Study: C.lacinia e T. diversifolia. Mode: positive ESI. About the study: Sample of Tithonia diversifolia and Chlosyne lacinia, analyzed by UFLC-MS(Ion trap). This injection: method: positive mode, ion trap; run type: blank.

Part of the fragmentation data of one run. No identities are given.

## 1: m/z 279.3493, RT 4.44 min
m/z          相対強度
149.1510     100
219.1421     70
205.1594     45
223.2166     13
191.1994     9
243.0660     6
201.1076     6
233.1482     4
261.0795     4
215.2420     3
177.0542     3
167.1771     2
183.1795     2

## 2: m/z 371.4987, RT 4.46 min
m/z          相対強度
147.1423     100
259.3065     40
241.2921     26
354.2599     11
143.1793     8
240.8800     7
324.8671     7
355.0737     4
246.3044     3
148.0544     3
349.1171     2

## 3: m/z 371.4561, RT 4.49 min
m/z          相対強度
147.1745     100
259.2593     69
241.2271     29
267.1800     8
355.1304     5
354.3031     5
179.0544     5
177.1796     5
221.2107     5
171.2033     4
247.1481     4
275.1487     3
353.2985     2
223.0263     2

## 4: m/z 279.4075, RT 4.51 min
m/z          相対強度
149.1000     100
205.1732     63
219.1178     60
201.1188     10
223.0860     3
243.1483     2

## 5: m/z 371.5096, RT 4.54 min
m/z          相対強度
129.1696     100
147.1716     42
259.2611     27
241.2356     23
355.0962     10
354.2838     7
205.1801     2

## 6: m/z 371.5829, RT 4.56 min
m/z          相対強度
147.1349     100
241.2272     51
259.2362     46
163.1483     5
355.0205     4
313.2109     4
356.1559     4
311.3355     3
148.1389     3
354.3702     2

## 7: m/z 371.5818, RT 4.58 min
m/z          相対強度
129.1509     100
147.1817     49
241.2496     29
259.2263     21
355.0965     4
147.9718     4
133.1482     3
353.9630     2

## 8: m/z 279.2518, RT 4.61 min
m/z          相対強度
149.1583     100
219.1241     60
205.1723     30
187.1440     5
167.0270     4
201.1467     3
215.1444     3
204.8462     3

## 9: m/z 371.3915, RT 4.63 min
m/z          相対強度
129.1701     100
147.1492     46
259.2459     41
241.1952     17
167.0857     3
342.8360     2

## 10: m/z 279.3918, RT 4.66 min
m/z          相対強度
149.1407     100
205.1582     46
219.1146     39
197.1861     5
243.1602     5
215.2248     4
223.1203     4
169.2106     3
201.1479     3
220.1171     2

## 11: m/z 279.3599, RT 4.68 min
m/z          相対強度
149.1378     100
219.1291     65
205.1323     53
223.0990     10
201.1744     7
202.0858     4
187.1966     3
215.1481     3
243.1482     3
167.1192     3
203.2424     2
239.2110     2
261.2028     2
169.2106     2

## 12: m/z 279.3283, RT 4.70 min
m/z          相対強度
149.1178     100
219.1441     43
205.1015     24
201.1502     9
233.2540     3
199.1480     2
197.2219     2
173.1658     2
191.2017     2

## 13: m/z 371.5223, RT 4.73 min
m/z          相対強度
129.1637     100
147.1388     56
259.2468     38
241.2037     22
355.1388     5
128.0872     3
324.9295     3
315.2108     2

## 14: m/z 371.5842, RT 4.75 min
m/z          相対強度
259.3030     100
241.2299     39
355.1480     7
354.2700     6
188.1484     3
343.8356     2

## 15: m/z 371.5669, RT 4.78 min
m/z          相対強度
147.1852     100
259.2397     73
241.2037     19
353.3768     8
355.0285     6
354.3047     5
355.2537     4
143.1405     4
110.8437     3
247.2717     3
259.7811     2

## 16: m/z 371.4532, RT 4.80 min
m/z          相対強度
129.1646     100
259.2158     60
147.1656     49
241.2328     28
354.1729     7
347.9609     4
245.1486     4
309.3073     4
355.1190     3
354.3873     3
240.9053     3

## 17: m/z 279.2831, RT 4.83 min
m/z          相対強度
149.0996     100
219.1042     45
205.1205     34
201.1462     15
223.0858     5
243.0580     4
215.2708     3
133.1480     2
173.1171     2

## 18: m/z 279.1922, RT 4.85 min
m/z          相対強度
149.1194     100
219.1591     64
205.1459     60
204.7988     9
215.1643     8
201.1247     7
204.2205     5
109.1482     4
223.1404     4
261.1413     3

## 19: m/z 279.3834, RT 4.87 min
m/z          相対強度
149.1146     100
219.1107     77
205.1522     32
201.0493     11
223.1345     5
261.1318     4
237.8669     2

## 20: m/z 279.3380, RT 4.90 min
m/z          相対強度
149.1151     100
205.1697     50
219.1211     50
204.8726     5
243.1521     5
223.0693     4
201.1475     4
140.9919     4
151.1479     3

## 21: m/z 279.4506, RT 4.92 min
m/z          相対強度
149.1274     100
219.1582     57
205.1590     56
261.0295     6
238.1795     5
223.1646     4
243.1845     4
261.2127     4
215.2016     3
191.0568     3

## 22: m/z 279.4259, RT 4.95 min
m/z          相対強度
149.1323     100
219.1626     78
205.1393     52
215.1887     7
201.2545     5
261.1974     4
191.0190     4
223.0548     4
161.2104     4
167.1244     3

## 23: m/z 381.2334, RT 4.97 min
m/z          相対強度
243.1905     100
215.1390     74
261.1940     71
197.1805     37
225.1477     34
275.2054     28
181.1769     23
201.1973     21
199.1678     18
173.1742     16
233.1784     13
169.1803     13
171.2143     13
331.2175     11
247.1949     11
293.2045     11
179.1017     8
217.2404     7

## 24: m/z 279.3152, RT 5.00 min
m/z          相対強度
149.1013     100
219.1337     61
205.1276     33
201.0759     13
243.1510     5
223.1768     4
191.0921     3
217.1171     3
261.2424     3

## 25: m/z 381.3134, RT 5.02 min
m/z          相対強度
243.1734     100
261.1701     68
215.2070     55
197.1781     44
181.2102     25
163.1637     23
201.1028     20
225.1245     18
275.2268     17
293.2204     15
187.2174     15
179.1378     13
161.1819     13
135.1762     12
199.1836     11
173.1659     10
247.2470     10
149.1980     9

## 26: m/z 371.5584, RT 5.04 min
m/z          相対強度
147.1259     100
259.2412     69
241.1849     21
355.1191     5
354.2995     5
297.2733     4
223.1552     4
351.3669     4
205.1107     3
285.1797     3
203.2420     2

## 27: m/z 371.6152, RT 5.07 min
m/z          相対強度
129.1705     100
147.1547     61
259.2675     32
241.2614     19
355.1421     6
354.3476     3
223.2535     3
356.0729     3
147.8164     3

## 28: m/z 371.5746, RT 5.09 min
m/z          相対強度
129.1657     100
147.1606     77
241.2162     25
259.2754     23
355.1097     18
240.8167     6
223.2323     3
356.2107     3

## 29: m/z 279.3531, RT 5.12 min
m/z          相対強度
149.1349     100
205.1592     37
219.1352     34
201.1625     13
261.1819     7
237.2423     4
222.9918     3

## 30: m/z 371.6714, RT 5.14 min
m/z          相対強度
129.1735     100
147.1429     45
259.2714     45
241.2070     17
258.8695     5
264.1482     4
355.1771     3
259.7156     3

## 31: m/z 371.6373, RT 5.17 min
m/z          相対強度
147.1527     100
259.2892     68
241.2529     49
354.2683     8
313.3356     6
355.0459     5
356.2106     3
189.1166     3
148.0668     2

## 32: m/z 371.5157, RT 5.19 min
m/z          相対強度
129.1631     100
147.1479     87
259.2667     29
241.2370     13
355.1276     4
354.2715     3

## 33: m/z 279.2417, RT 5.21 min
m/z          相対強度
149.1213     100
205.1629     46
219.1268     38
201.1341     14
187.1171     5
215.2072     4
173.1165     2

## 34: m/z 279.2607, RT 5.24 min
m/z          相対強度
149.1392     100
219.1381     67
205.1579     32
201.1494     10
233.0858     8
225.2106     6
243.0741     6
261.1786     5
223.1794     5
204.8211     4
256.0858     4
251.1480     2

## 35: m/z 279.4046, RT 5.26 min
m/z          相対強度
149.1250     100
205.1475     63
219.1618     53
261.2063     12
191.1718     5
201.1969     4
165.2108     4
223.2226     3
197.0232     2
243.1437     2

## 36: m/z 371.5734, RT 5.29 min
m/z          相対強度
147.1823     100
259.2476     70
241.2714     38
240.9458     13
354.3080     8
356.1571     6
355.2328     6
263.2106     4
228.0546     4
193.1170     3
325.3985     3
282.2111     3
315.2420     2

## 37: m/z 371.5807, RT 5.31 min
m/z          相対強度
129.1741     100
147.1480     51
259.2402     35
241.2649     22
354.3257     6
355.0995     5

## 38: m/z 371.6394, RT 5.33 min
m/z          相対強度
147.1373     100
259.2086     58
241.1933     23
355.2520     9
354.2353     5
356.2419     4
330.8354     3

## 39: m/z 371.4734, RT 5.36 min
m/z          相対強度
147.1487     100
259.2465     92
241.2279     44
143.1437     7
355.1048     6
353.1795     6
354.3044     5
347.9295     3
325.1483     3
231.2419     3
315.2419     3
336.1169     2

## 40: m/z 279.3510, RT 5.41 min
m/z          相対強度
149.0906     100
219.1566     72
205.0792     30
195.0660     7
215.1795     5
233.1171     3
223.1206     3
179.1750     3
261.1917     3
251.1483     3
163.1481     3
191.1482     2

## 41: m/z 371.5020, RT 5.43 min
m/z          相対強度
129.1680     100
147.1303     53
259.2693     33
241.2220     16
354.2127     7
355.0768     7
240.7576     5
148.1601     5
315.1798     3

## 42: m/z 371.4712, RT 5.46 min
m/z          相対強度
129.1654     100
147.1742     55
259.2476     41
241.2114     23
355.1822     9
354.3047     3

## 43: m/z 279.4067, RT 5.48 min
m/z          相対強度
149.1291     100
219.0865     57
205.1338     42
201.1445     9
261.1293     4
187.2202     4
223.1227     4
174.9608     3
238.0545     3
233.2108     2
215.2729     2
167.1168     2

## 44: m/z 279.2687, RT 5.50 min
m/z          相対強度
149.1236     100
219.1119     57
205.1214     28
201.1571     20
207.1483     6
261.2299     6
187.1482     5
243.0747     3
222.1797     3
173.2014     3
159.1794     3
217.0855     3

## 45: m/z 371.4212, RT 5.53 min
m/z          相対強度
129.1579     100
147.1795     60
259.2840     47
241.2363     11
354.2508     6
187.1793     4
139.1622     4
223.2760     3
336.2488     3
355.0284     2

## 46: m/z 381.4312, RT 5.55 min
m/z          相対強度
261.1911     100
243.1994     81
225.1576     59
215.2115     56
197.1808     49
181.2328     26
201.1830     25
275.2245     19
187.1958     18
229.0982     14
173.1691     13
221.1360     12
293.2112     11
257.2762     9
363.3257     8
183.1502     8
233.2017     8
179.1305     7

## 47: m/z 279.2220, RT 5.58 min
m/z          相対強度
219.1161     100
149.1225     90
205.1413     57
201.1402     14
191.1078     7
215.1655     7
261.1418     4
243.0944     3
223.1796     3

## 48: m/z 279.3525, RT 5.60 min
m/z          相対強度
149.0975     100
219.1514     57
205.1294     49
201.1328     14
223.1610     11
261.2781     9
173.1169     6
191.1799     3
167.1170     2
187.2127     2

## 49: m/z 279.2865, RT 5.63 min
m/z          相対強度
149.1274     100
219.1593     46
205.2233     25
201.1099     19
261.1795     10
223.1483     6
215.1667     5
243.1171     4
187.0231     3

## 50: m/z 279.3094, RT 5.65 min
m/z          相対強度
149.1287     100
219.1282     92
205.1681     41
201.0946     13
261.1781     10
223.0060     9
243.1041     4
177.1168     3
217.1794     2
191.1178     2
215.1841     2

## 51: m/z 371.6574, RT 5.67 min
m/z          相対強度
259.3089     100
147.1860     95
241.2859     42
240.9617     14
269.0546     6
355.1488     5
147.8308     5
148.0927     5
155.1484     4

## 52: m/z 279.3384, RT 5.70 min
m/z          相対強度
149.1345     100
219.1161     63
205.0921     31
201.0841     9
261.1887     4
243.1996     4
191.1977     3
223.1169     2
215.1597     2

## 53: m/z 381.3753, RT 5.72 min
m/z          相対強度
243.1726     100
215.2148     86
261.2238     75
225.1740     52
197.1786     31
275.2413     28
199.1893     28
181.2072     21
187.2221     18
201.2027     17
247.2004     13
279.2582     12
293.2290     11
163.1893     11
184.1868     10
173.0978     9
135.1287     9
121.1070     9

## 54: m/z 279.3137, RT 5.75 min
m/z          相対強度
149.1048     100
219.1172     60
205.1713     27
201.0831     19
223.1799     9
167.1518     3
191.1862     3
221.1480     3
215.1481     3
186.2417     2

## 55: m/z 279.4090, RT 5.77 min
m/z          相対強度
149.1190     100
219.1232     84
205.1230     76
201.0799     13
261.2236     7
223.0860     5
191.1888     5
243.2606     5
215.2418     4
258.9609     3

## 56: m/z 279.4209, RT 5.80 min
m/z          相対強度
149.1328     100
219.1150     87
205.1597     55
261.1979     7
201.1061     7
167.1501     5
223.2175     4
215.1948     4
191.0869     3
220.2109     3
238.0698     3

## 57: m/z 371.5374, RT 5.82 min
m/z          相対強度
129.1380     100
147.1713     46
241.2348     32
259.2621     29
355.1460     10
265.1795     3
223.1170     3
233.0860     3
145.1797     2

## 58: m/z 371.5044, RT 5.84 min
m/z          相対強度
147.1700     100
259.2739     85
241.2607     49
355.1356     9
354.2658     6
223.2731     4
353.3665     3
247.1189     3
240.9012     3

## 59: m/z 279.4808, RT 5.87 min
m/z          相対強度
149.0997     100
219.1152     60
205.1454     58
223.1592     11
201.0926     9
243.1579     8
204.8065     6
192.2108     5
235.1795     4

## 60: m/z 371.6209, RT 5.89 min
m/z          相対強度
147.1592     100
259.2548     63
241.2438     38
354.1995     5
355.2082     4
269.1304     3
240.8126     3
337.1173     2
